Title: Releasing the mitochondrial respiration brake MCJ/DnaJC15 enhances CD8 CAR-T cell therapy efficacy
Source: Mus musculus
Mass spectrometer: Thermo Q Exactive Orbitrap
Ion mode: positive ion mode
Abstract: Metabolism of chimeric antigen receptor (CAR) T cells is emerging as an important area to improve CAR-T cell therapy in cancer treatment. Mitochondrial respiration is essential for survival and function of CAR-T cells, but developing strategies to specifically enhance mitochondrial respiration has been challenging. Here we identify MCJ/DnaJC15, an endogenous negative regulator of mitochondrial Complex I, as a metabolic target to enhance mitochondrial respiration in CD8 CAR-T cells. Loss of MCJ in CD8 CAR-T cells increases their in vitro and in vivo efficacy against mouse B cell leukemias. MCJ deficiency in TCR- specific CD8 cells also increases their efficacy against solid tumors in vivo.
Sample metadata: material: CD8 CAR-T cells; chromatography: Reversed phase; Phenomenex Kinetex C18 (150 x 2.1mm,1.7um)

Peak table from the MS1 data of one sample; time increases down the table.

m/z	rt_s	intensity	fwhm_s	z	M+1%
167.024	36	6.4e5	4	-	-
526.232	36	6.1e5	3	-	-
529.915	36	6.0e5	4	-	-
134.039	36	5.8e5	3	-	-
139.029	36	5.1e5	3	-	-
413.914	36	5.1e5	2	-	-
347.935	36	4.4e5	3	-	-
472.886	36	1.2e6	2	-	-
220.973	36	1.2e6	3	-	-
352.904	36	1.2e6	4	-	-
264.960	36	1.2e6	3	-	-
501.920	36	1.0e6	3	-	-
395.935	36	1.0e6	3	-	-
345.917	36	1.0e6	4	-	-
344.938	36	1.0e6	3	-	-
358.949	36	1.0e6	2	-	-
368.919	36	9.7e5	3	-	-
185.490	36	9.6e5	4	-	-
189.034	36	9.3e5	3	-	-
495.889	36	9.1e5	2	-	-
420.933	36	8.7e5	2	-	-
389.903	36	8.3e5	3	-	-
499.902	36	8.2e5	3	-	-
141.516	36	8.1e5	4	-	-
347.942	36	8.0e5	4	-	-
292.453	36	7.9e5	4	-	-
436.926	36	6.9e5	4	-	-
138.034	36	6.3e5	4	-	-
326.958	36	6.0e5	4	-	-
387.595	36	5.6e5	2	-	-
359.443	36	5.6e5	4	-	-
442.916	36	5.3e5	2	-	-
186.034	36	4.9e5	3	-	-
469.912	37	1.2e6	4	-	-
324.437	37	1.2e6	3	-	-
206.474	37	1.1e6	2	-	-
405.896	37	1.1e6	3	-	-
131.005	37	1.1e6	4	-	-
211.466	37	1.1e6	4	-	-
331.919	37	1.1e6	3	-	-
166.971	37	1.0e6	4	-	-
305.956	37	1.0e6	4	-	-
324.932	37	9.7e5	4	-	-
470.911	37	9.7e5	4	-	-
458.888	37	9.4e5	2	-	-
257.943	37	9.3e5	4	-	-
280.451	37	9.2e5	3	-	-
241.486	37	9.0e5	4	-	-
134.003	37	8.4e5	4	-	-
190.482	37	8.4e5	4	-	-
234.940	37	7.8e5	3	-	-
301.930	37	7.8e5	3	-	-
515.918	37	7.5e5	4	-	-
281.003	37	6.9e5	3	-	-
476.923	37	6.6e5	4	-	-
480.243	37	5.4e5	2	-	-
218.484	37	5.2e5	3	-	-
575.897	37	4.8e5	4	-	-
348.438	37	4.8e5	2	-	-
351.961	37	1.2e6	4	-	-
325.426	37	1.2e6	1	-	-
248.960	37	1.1e6	1	-	-
436.907	37	1.0e6	1	-	-
243.968	37	9.4e5	1	-	-
381.904	37	9.0e5	1	-	-
378.419	37	8.4e5	1	-	-
403.949	37	8.0e5	4	-	-
232.460	37	7.8e5	1	-	-
342.448	37	7.4e5	4	-	-
624.900	37	7.0e5	4	-	-
342.956	37	6.0e5	4	-	-
212.990	37	5.3e5	4	-	-
385.939	37	4.4e5	5	-	-
204.969	37	1.2e6	1	-	-
231.971	37	1.2e6	2	-	-
274.462	37	1.2e6	3	-	-
464.920	37	1.2e6	4	-	-
442.896	37	1.0e6	3	-	-
285.473	37	1.0e6	4	-	-
468.892	37	1.0e6	1	-	-
409.899	37	1.0e6	1	-	-
320.434	37	9.7e5	1	-	-
336.441	37	8.9e5	1	-	-
271.972	37	8.5e5	4	-	-
257.965	37	8.2e5	1	-	-
309.443	37	7.9e5	3	-	-
232.977	37	6.8e5	3	-	-
418.915	37	6.8e5	4	-	-
214.953	37	6.4e5	1	-	-
154.990	37	6.4e5	1	-	-
159.969	37	5.9e5	2	-	-
410.888	37	5.6e5	4	-	-
290.444	37	1.0e6	1	-	-
167.013	37	9.1e5	3	-	-
390.901	37	7.4e5	1	-	-
83.038	37	6.7e5	1	-	-
147.113	38	9.9e5	1	-	-
408.912	38	8.8e5	1	-	-
350.928	38	8.4e5	1	-	-
156.077	38	5.5e5	1	-	-
312.930	38	1.2e6	1	-	-
292.944	38	1.1e6	1	-	-
536.901	38	9.7e5	5	-	-
212.935	38	9.0e5	1	-	-
372.930	38	7.1e5	1	-	-
360.931	38	5.2e5	2	-	-
441.189	38	2.8e5	2	-	-
400.924	38	1.1e6	2	-	-
458.882	38	8.0e5	1	-	-
322.907	38	7.2e5	1	-	-
498.874	38	7.1e5	2	-	-
198.957	38	5.9e5	1	-	-
770.851	39	1.2e6	2	-	-
750.794	39	1.0e6	1	-	-
558.857	39	9.9e5	1	-	-
310.913	39	9.0e5	1	-	-
626.844	39	8.3e5	1	-	-
504.847	39	7.1e5	1	-	-
514.875	39	7.0e5	1	-	-
300.905	39	5.4e5	1	-	-
106.951	39	4.8e5	1	-	-
762.819	39	4.7e5	1	-	-
582.863	39	4.2e5	1	-	-
244.924	39	3.5e5	1	-	-
254.920	39	3.3e5	1	-	-
300.884	39	3.3e5	1	-	-
287.070	39	2.9e5	1	-	-
436.879	39	2.9e5	1	-	-
189.160	39	2.7e5	1	-	-
574.831	39	1.6e5	1	-	-
480.841	39	1.1e6	1	-	-
548.828	39	1.1e6	1	-	-
344.866	39	1.1e6	1	-	-
616.816	39	1.0e6	1	-	-
555.020	39	1.0e6	1	-	-
436.859	39	1.0e6	1	-	-
684.803	39	9.0e5	1	-	-
368.871	39	8.1e5	1	-	-
234.894	39	7.7e5	1	-	-
604.790	39	6.5e5	1	-	-
606.787	39	6.2e5	1	-	-
96.922	39	6.1e5	2	-	-
148.935	39	6.0e5	1	-	-
232.917	39	5.8e5	2	-	-
672.778	39	5.6e5	1	-	-
286.907	39	5.5e5	1	-	-
623.007	39	5.1e5	1	-	-
674.774	39	4.7e5	1	-	-
426.830	39	4.5e5	1	-	-
494.818	39	4.5e5	1	-	-
438.856	39	3.9e5	1	-	-
370.869	39	3.0e5	1	-	-
365.193	39	2.8e5	2	-	-
355.058	39	2.7e5	1	-	-
150.932	39	1.8e5	1	-	-
494.839	39	1.8e5	1	-	-
178.059	39	1.6e5	1	-	-
135.003	39	1.6e5	1	-	-
235.057	39	1.5e5	1	-	-
176.116	39	1.1e5	1	-	-
477.003	39	1.1e6	1	-	-
208.891	39	1.1e6	2	-	-
274.881	39	7.7e5	1	-	-
402.824	39	7.1e5	1	-	-
400.827	39	7.0e5	1	-	-
468.815	39	6.2e5	1	-	-
265.112	39	5.6e5	1	-	-
466.975	39	5.2e5	1	-	-
411.013	39	5.1e5	1	-	-
334.837	39	4.7e5	1	-	-
179.090	39	3.4e5	1	-	-
222.868	39	2.7e5	1	-	-
210.888	39	1.7e5	1	-	-
389.055	39	1.3e5	1	-	-
343.025	39	7.6e5	2	-	-
543.151	39	7.4e5	1	-	-
274.939	39	5.1e5	2	-	-
140.068	39	5.0e5	1	-	-
136.048	39	4.8e5	1	-	-
206.055	39	4.7e5	2	-	-
246.944	39	4.0e5	1	-	-
177.025	39	3.5e5	2	-	-
571.954	39	3.3e5	2	-	-
296.921	39	3.0e5	1	-	-
185.990	39	2.8e5	2	-	-
451.121	39	1.6e5	1	-	-
599.949	39	1.6e5	1	-	-
427.039	39	9.9e4	1	-	-
169.986	40	1.2e6	2	-	-
400.984	40	1.0e6	1	-	-
256.821	40	1.0e6	1	-	-
521.169	40	9.4e5	1	1	17
148.004	40	8.9e5	2	-	-
377.005	40	8.8e5	1	-	-
142.948	40	8.0e5	2	-	-
456.946	40	7.7e5	1	-	-
458.943	40	7.1e5	1	-	-
379.002	40	6.9e5	1	-	-
198.862	40	5.9e5	1	-	-
359.052	40	5.6e5	2	-	-
222.889	40	5.2e5	1	-	-
138.907	40	5.0e5	1	-	-
178.009	40	4.7e5	2	-	-
281.075	40	4.1e5	2	-	-
320.036	40	3.6e5	1	-	-
140.904	40	3.3e5	1	-	-
214.006	40	3.2e5	1	-	-
200.097	40	3.0e5	1	-	-
280.847	40	2.6e5	1	-	-
248.999	40	2.5e5	1	-	-
357.002	40	2.2e5	1	-	-
263.064	40	2.1e5	1	-	-
262.087	40	2.0e5	1	-	-
152.032	40	2.0e5	2	-	-
522.159	40	1.5e5	1	-	-
224.886	40	1.4e5	1	-	-
65.272	40	1.1e5	1	-	-
339.033	40	1.0e5	1	-	-
179.990	40	7.5e5	3	-	-
132.066	40	7.4e5	1	-	-
150.112	40	6.5e5	1	-	-
403.029	40	6.0e5	1	-	-
192.024	40	5.6e5	1	-	-
256.069	40	4.9e5	1	-	-
106.050	40	4.7e5	2	-	-
413.218	40	3.8e5	1	-	-
155.043	40	3.6e5	1	-	-
318.970	40	3.2e5	1	-	-
385.533	40	3.2e5	1	-	-
408.085	40	2.5e5	1	-	-
151.048	40	2.2e5	1	-	-
381.047	40	1.9e5	1	-	-
170.042	40	1.5e5	1	-	-
383.116	40	1.4e5	1	-	-
417.198	40	1.4e5	1	-	-
500.176	40	1.3e5	1	-	-
174.985	40	1.3e5	2	-	-
235.980	40	1.3e5	2	-	-
293.025	40	1.2e5	1	-	-
258.110	40	1.2e6	1	-	-
478.194	40	1.0e6	1	-	-
205.068	40	1.0e6	2	-	-
627.949	40	6.4e5	2	1	16
133.061	40	6.2e5	1	-	-
120.066	40	5.8e5	2	-	-
142.026	40	4.4e5	2	-	-
225.996	40	4.1e5	2	-	-
106.086	40	4.1e5	2	-	-
201.087	40	3.8e5	2	-	-
234.952	40	3.0e5	2	-	-
649.931	40	2.9e5	1	-	-
323.011	40	2.8e5	1	-	-
102.055	40	2.7e5	3	-	-
407.157	40	2.3e5	1	-	-
76.039	40	2.0e5	4	-	-
275.978	40	1.7e5	2	-	-
209.981	40	1.7e5	2	-	-
322.998	40	1.6e5	1	-	-
255.101	40	1.5e5	1	-	-
443.127	40	1.4e5	1	-	-
770.060	40	1.3e5	1	-	-
274.944	40	1.3e5	1	-	-
88.039	40	1.2e5	2	-	-
267.952	40	1.1e5	2	-	-
223.013	40	1.1e5	2	-	-
187.018	40	1.0e5	3	-	-
222.001	40	8.2e4	1	-	-
115.087	40	7.5e4	1	-	-
651.921	40	6.5e4	2	-	-
113.071	40	6.0e4	2	-	-
244.936	40	5.6e4	1	-	-
385.175	40	1.2e6	1	1	11
199.997	40	7.2e5	2	-	-
214.051	40	5.5e5	2	2	20
301.017	40	5.2e5	2	-	-
319.027	40	3.8e5	2	-	-
227.125	40	3.0e5	1	-	-
365.105	40	3.0e5	3	-	-
427.095	40	2.5e5	2	1	19
280.984	40	2.4e5	2	-	-
386.159	40	2.2e5	2	-	-
184.969	40	2.2e5	3	-	-
176.103	40	2.1e5	2	-	-
370.165	40	2.1e5	1	-	-
258.967	40	2.1e5	2	-	-
181.986	40	1.8e5	2	-	-
264.995	40	1.5e5	2	-	-
245.968	40	1.4e5	1	-	-
275.489	40	1.2e5	3	-	-
457.029	40	1.2e5	1	-	-
259.965	40	1.1e5	2	-	-
296.003	40	9.9e4	2	-	-
199.000	40	9.7e4	2	-	-
166.053	40	9.5e4	2	-	-
149.129	40	8.1e4	1	-	-
128.018	40	7.8e4	1	-	-
131.118	40	7.0e4	8	-	-
354.169	41	1.2e6	1	-	-
356.516	41	4.8e5	2	-	-
84.045	41	4.4e5	11	-	-
251.034	41	3.2e5	3	-	-
712.025	41	3.0e5	2	1	16
385.092	41	2.6e5	2	1	13
136.062	41	2.0e5	3	-	-
337.934	41	1.7e5	2	-	-
215.967	41	1.7e5	2	-	-
286.997	41	1.6e5	2	-	-
146.118	41	1.6e5	2	-	-
355.945	41	1.5e5	2	-	-
284.080	41	1.3e5	1	-	-
606.921	41	1.2e5	2	-	-
265.023	41	1.2e5	2	-	-
324.059	41	9.4e4	2	-	-
369.352	41	9.2e4	64	-	-
357.018	41	9.2e4	1	-	-
405.504	41	8.9e4	1	-	-
264.936	41	8.5e4	3	-	-
249.072	41	7.9e4	2	-	-
526.945	41	7.7e4	4	-	-
236.939	41	7.5e4	2	-	-
74.060	41	6.5e4	1	-	-
414.917	41	6.4e4	2	-	-
85.029	41	6.1e4	2	-	-
243.046	41	6.0e4	2	-	-
332.929	41	5.9e4	1	-	-
727.916	41	5.8e4	2	-	-
347.510	41	5.6e4	1	-	-
428.176	41	5.5e4	1	-	-
112.062	41	6.0e5	2	-	-
629.938	41	2.9e5	3	-	-
329.160	41	2.9e5	86	1	23
145.050	41	2.2e5	64	-	-
127.039	41	2.1e5	21	-	-
215.013	41	1.8e5	3	-	-
277.967	41	1.8e5	3	-	-
122.027	41	1.4e5	2	-	-
255.232	41	1.2e5	72	-	-
233.024	41	9.5e4	3	-	-
183.086	41	9.1e4	2	-	-
315.473	41	8.7e4	2	-	-
140.011	41	8.3e4	3	-	-
518.296	41	7.4e4	2	-	-
565.967	41	7.2e4	6	-	-
412.895	41	6.7e4	2	-	-
362.972	41	6.7e4	2	-	-
266.484	41	5.4e4	2	-	-
273.097	41	5.0e4	50	-	-
100.989	41	4.9e4	3	-	-
102.092	41	4.3e4	15	-	-
119.086	41	3.1e5	64	-	-
343.212	41	2.4e5	84	-	-
113.000	41	2.2e5	3	-	-
101.096	41	1.2e5	33	-	-
301.474	41	1.1e5	15	-	-
259.957	41	8.8e4	3	-	-
282.946	41	5.7e4	2	-	-
381.986	41	5.0e4	4	-	-
73.065	41	5.0e4	3	-	-
283.263	42	1.1e5	72	-	-
271.227	42	9.8e4	85	-	-
70.065	42	9.3e4	2	-	-
317.056	42	9.1e4	4	-	-
303.006	42	7.0e4	2	-	-
204.087	42	6.2e4	3	-	-
175.090	42	5.6e4	64	-	-
361.222	42	1.4e5	86	-	-
121.072	42	6.8e4	2	-	-
159.051	42	6.4e4	2	-	-
175.108	42	4.7e4	2	-	-
346.009	42	2.5e5	5	-	-
264.057	42	2.4e5	2	1	13
163.018	42	5.2e4	3	-	-
198.124	42	4.7e4	3	-	-
246.091	43	6.9e5	3	1	8
229.118	43	1.2e5	2	-	-
144.102	43	5.1e4	4	-	-
214.953	43	4.9e4	4	-	-
230.096	43	2.6e5	2	1	9
227.985	43	1.5e5	6	-	-
261.996	43	1.3e5	2	-	-
245.083	43	7.6e4	3	-	-
163.003	43	6.9e4	6	-	-
198.089	43	5.6e4	3	-	-
161.006	43	2.1e5	6	-	-
280.007	43	1.4e5	2	-	-
147.974	43	7.7e4	6	-	-
252.012	43	7.4e4	2	-	-
165.985	43	5.7e4	6	-	-
118.123	43	2.5e5	2	-	-
201.986	44	1.3e5	8	-	-
204.969	44	7.1e4	6	-	-
244.093	44	5.7e4	2	-	-
229.907	44	6.6e4	7	-	-
178.144	45	4.4e5	2	1	8
89.507	45	8.4e5	2	-	-
189.073	45	6.4e4	4	-	-
176.927	45	5.7e4	7	-	-
250.956	45	4.9e4	11	-	-
99.014	45	4.6e4	3	-	-
172.956	46	8.0e5	11	-	-
